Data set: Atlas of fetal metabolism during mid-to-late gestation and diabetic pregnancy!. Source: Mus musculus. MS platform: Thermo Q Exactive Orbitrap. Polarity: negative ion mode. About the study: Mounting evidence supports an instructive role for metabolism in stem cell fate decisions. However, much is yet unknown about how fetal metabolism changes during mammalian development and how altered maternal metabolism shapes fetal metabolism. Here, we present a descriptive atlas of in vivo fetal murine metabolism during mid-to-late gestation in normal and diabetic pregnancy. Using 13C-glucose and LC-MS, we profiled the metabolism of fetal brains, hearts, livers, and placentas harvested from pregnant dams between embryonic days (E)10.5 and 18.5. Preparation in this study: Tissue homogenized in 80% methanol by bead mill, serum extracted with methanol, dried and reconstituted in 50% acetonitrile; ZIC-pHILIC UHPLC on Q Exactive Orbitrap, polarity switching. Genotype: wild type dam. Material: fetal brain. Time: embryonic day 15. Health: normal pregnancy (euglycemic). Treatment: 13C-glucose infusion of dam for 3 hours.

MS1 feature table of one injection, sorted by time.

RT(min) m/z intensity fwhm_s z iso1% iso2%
5.73 302.135 3.8e4 25 - - -
5.73 391.570 3.4e4 22 - - -
5.73 240.054 3.1e4 26 - - -
5.73 454.148 2.6e4 22 - - -
5.73 188.938 2.5e4 25 - - -
5.73 140.977 1.9e4 35 - - -
5.73 455.096 1.9e4 25 - - -
5.73 166.956 1.9e4 66 - - -
5.73 172.023 1.6e4 19 - - -
5.73 417.078 1.5e4 19 - - -
5.73 125.034 1.3e4 16 - - -
5.78 140.985 1.6e5 79 - - -
5.78 149.044 1.4e5 26 - - -
5.78 206.066 8.9e4 26 - - -
5.78 165.075 5.9e4 23 - - -
5.78 143.045 4.5e4 32 - - -
5.78 298.912 3.4e4 35 - - -
5.78 297.045 2.9e4 16 - - -
5.78 342.042 2.8e4 19 - - -
5.78 360.104 2.4e4 23 - - -
5.78 215.046 1.9e4 25 - - -
5.78 166.060 1.7e4 13 - - -
5.78 194.939 1.6e4 16 - - -
5.78 210.985 1.6e4 16 - - -
5.84 225.054 8.7e4 66 - - -
5.84 232.064 5.2e4 32 - - -
5.84 154.946 5.0e4 44 - - -
5.84 145.060 4.5e4 25 - - -
5.84 194.905 4.1e4 29 - - -
5.84 116.927 4.0e4 47 - - -
5.84 173.956 3.8e4 44 - - -
5.84 205.081 3.3e4 23 - - -
5.84 288.020 2.8e4 19 - - -
5.84 209.076 2.6e4 16 - - -
5.84 174.953 2.6e4 54 - - -
5.84 343.062 2.5e4 35 - - -
5.84 134.972 2.4e4 32 - - -
5.84 342.133 2.3e4 22 - - -
5.84 177.039 2.2e4 48 - - -
5.84 296.073 2.1e4 19 - - -
5.84 94.982 2.0e4 22 - - -
5.84 210.043 1.7e4 22 - - -
5.89 131.045 2.1e5 22 - - -
5.89 88.039 1.9e5 22 - - -
5.89 236.004 1.1e5 29 - - -
5.89 196.027 9.8e4 32 - - -
5.89 187.107 9.8e4 22 - - -
5.89 429.150 5.0e4 38 - - -
5.89 390.980 4.5e4 44 - - -
5.89 305.062 4.4e4 22 - - -
5.89 305.010 4.4e4 16 - - -
5.89 235.952 3.8e4 29 - - -
5.89 129.057 3.6e4 54 - - -
5.89 154.047 3.2e4 19 - - -
5.89 139.006 3.2e4 38 - - -
5.89 218.030 3.0e4 32 - - -
5.89 114.063 3.0e4 16 - - -
5.89 253.030 2.9e4 32 - - -
5.89 191.037 2.5e4 60 - - -
5.89 201.076 2.5e4 104 - - -
5.89 166.110 2.2e4 60 - - -
5.89 179.034 2.2e4 23 - - -
5.89 127.997 1.8e4 22 - - -
5.89 377.155 1.7e4 22 - - -
5.89 154.061 1.7e4 38 - - -
5.89 310.129 1.6e4 41 - - -
5.89 201.087 1.5e4 23 - - -
5.94 170.995 2.3e5 44 - - -
5.94 166.017 1.3e5 22 - - -
5.94 252.108 1.3e5 22 - - -
5.94 117.065 8.5e4 25 - - -
5.94 242.040 7.9e4 22 - - -
5.94 272.060 6.8e4 22 - - -
5.94 222.043 6.3e4 22 - - -
5.94 473.119 5.0e4 16 - - -
5.94 336.897 5.0e4 35 - - -
5.94 292.046 4.0e4 25 - - -
5.94 277.085 3.8e4 19 - - -
5.94 481.151 3.7e4 16 - - -
5.94 312.119 3.6e4 16 - - -
5.94 216.086 3.4e4 35 - - -
5.94 189.075 3.4e4 51 - - -
5.94 115.052 3.2e4 19 - - -
5.94 118.068 3.1e4 22 - - -
5.94 190.006 3.1e4 70 - - -
5.94 317.111 3.1e4 13 - - -
5.94 215.091 2.7e4 44 - - -
5.94 94.991 2.6e4 47 - - -
5.94 362.968 2.5e4 23 - - -
5.94 128.009 2.4e4 19 - - -
5.94 272.069 2.3e4 13 - - -
5.94 208.934 2.3e4 23 - - -
5.94 306.083 2.3e4 19 - - -
5.94 187.060 2.2e4 120 - - -
5.94 313.003 2.2e4 35 - - -
5.94 406.901 2.1e4 29 - - -
5.94 411.088 2.1e4 29 - - -
5.94 347.024 2.1e4 41 - - -
5.94 339.093 2.0e4 16 - - -
5.94 136.990 1.8e4 19 - - -
5.94 462.091 1.8e4 13 - - -
5.94 461.975 1.7e4 13 - - -
5.94 276.053 1.7e4 19 - - -
5.94 240.142 1.6e4 51 - - -
6.00 372.092 1.7e5 22 1 14 -
6.00 316.980 1.2e5 22 - - -
6.00 354.082 1.1e5 22 - - -
6.00 114.022 1.1e5 16 - - -
6.00 114.041 1.0e5 29 - - -
6.00 405.103 8.3e4 16 - - -
6.00 229.047 7.5e4 19 - - -
6.00 399.095 6.1e4 16 - - -
6.00 413.135 6.1e4 22 - - -
6.00 114.051 6.0e4 25 - - -
6.00 594.208 6.0e4 16 - - -
6.00 361.139 5.8e4 13 - - -
6.00 333.994 5.2e4 22 - - -
6.00 182.996 4.9e4 89 - - -
6.00 218.021 3.9e4 25 - - -
6.00 333.011 3.3e4 16 - - -
6.00 223.071 3.0e4 22 - - -
6.00 163.039 2.9e4 25 - - -
6.00 371.108 2.8e4 19 - - -
6.00 114.060 2.7e4 19 - - -
6.00 114.071 2.6e4 13 - - -
6.00 114.038 2.6e4 16 - - -
6.00 166.076 2.3e4 91 - - -
6.00 382.061 2.1e4 51 - - -
6.00 172.045 1.7e4 19 - - -
6.06 334.990 2.1e5 22 1 14 -
6.06 137.035 1.8e5 22 - - -
6.06 239.003 1.7e5 54 - - -
6.06 132.029 1.2e5 28 - - -
6.06 211.038 1.1e5 22 - - -
6.06 114.068 1.0e5 19 - - -
6.06 282.083 7.4e4 25 - - -
6.06 273.028 7.2e4 19 - - -
6.06 167.012 6.4e4 19 - - -
6.06 252.065 5.8e4 25 - - -
6.06 238.006 4.6e4 48 - - -
6.06 180.129 4.2e4 22 - - -
6.06 369.097 3.8e4 16 - - -
6.06 296.086 3.6e4 22 - - -
6.06 182.929 3.0e4 149 - - -
6.06 378.103 3.0e4 22 - - -
6.06 315.983 2.9e4 25 - - -
6.06 362.077 2.6e4 13 - - -
6.06 162.039 2.4e4 41 - - -
6.06 244.118 1.9e4 35 - - -
6.06 156.076 1.9e4 12 - - -
6.06 308.012 1.8e4 16 - - -
6.06 190.071 1.8e4 22 - - -
6.06 74.992 1.7e4 28 - - -
6.06 112.039 1.5e4 32 - - -
6.10 159.076 8.5e4 22 - - -
6.10 365.035 6.1e4 66 - - -
6.10 356.064 4.3e4 15 - - -
6.10 338.002 4.0e4 16 - - -
6.10 175.071 3.1e4 51 - - -
6.10 330.066 2.6e4 19 - - -
6.10 290.087 2.1e4 16 - - -
6.10 174.076 2.0e4 54 - - -
6.10 207.033 1.6e4 22 - - -
6.10 324.056 1.6e4 28 - - -
6.10 138.986 1.4e4 44 - - -
6.10 185.154 1.4e4 70 - - -
6.16 236.076 2.1e5 18 1 10 -
6.16 341.170 2.1e5 18 1 19 -
6.16 245.113 1.1e5 22 - - -
6.16 362.101 9.0e4 22 - - -
6.16 363.153 6.3e4 15 - - -
6.16 339.191 5.0e4 15 - - -
6.16 159.040 4.4e4 18 - - -
6.16 331.069 4.1e4 19 - - -
6.16 160.060 3.6e4 22 - - -
6.16 185.027 3.5e4 85 - - -
6.16 141.065 2.9e4 25 - - -
6.16 361.124 2.9e4 32 - - -
6.16 238.049 2.7e4 25 - - -
6.16 287.179 2.6e4 12 - - -
6.16 221.085 2.4e4 12 - - -
6.16 552.257 2.2e4 12 - - -
6.16 193.034 2.0e4 15 - - -
6.16 304.079 1.8e4 12 - - -
6.16 175.060 1.7e4 51 - - -
6.21 355.051 1.2e5 28 - - -
6.21 325.040 9.8e4 38 - - -
6.21 365.119 7.2e4 16 - - -
6.21 347.108 5.5e4 16 - - -
6.21 347.057 5.5e4 16 - - -
6.21 120.065 3.8e4 22 - - -
6.21 290.061 3.6e4 18 - - -
6.21 502.275 3.2e4 12 - - -
6.21 291.065 2.8e4 22 - - -
6.21 224.998 2.5e4 19 - - -
6.26 295.083 2.3e5 29 - - -
6.26 158.117 2.0e5 22 - - -
6.26 73.028 1.2e5 28 - - -
6.26 141.015 1.1e5 22 - - -
6.26 262.129 7.9e4 19 - - -
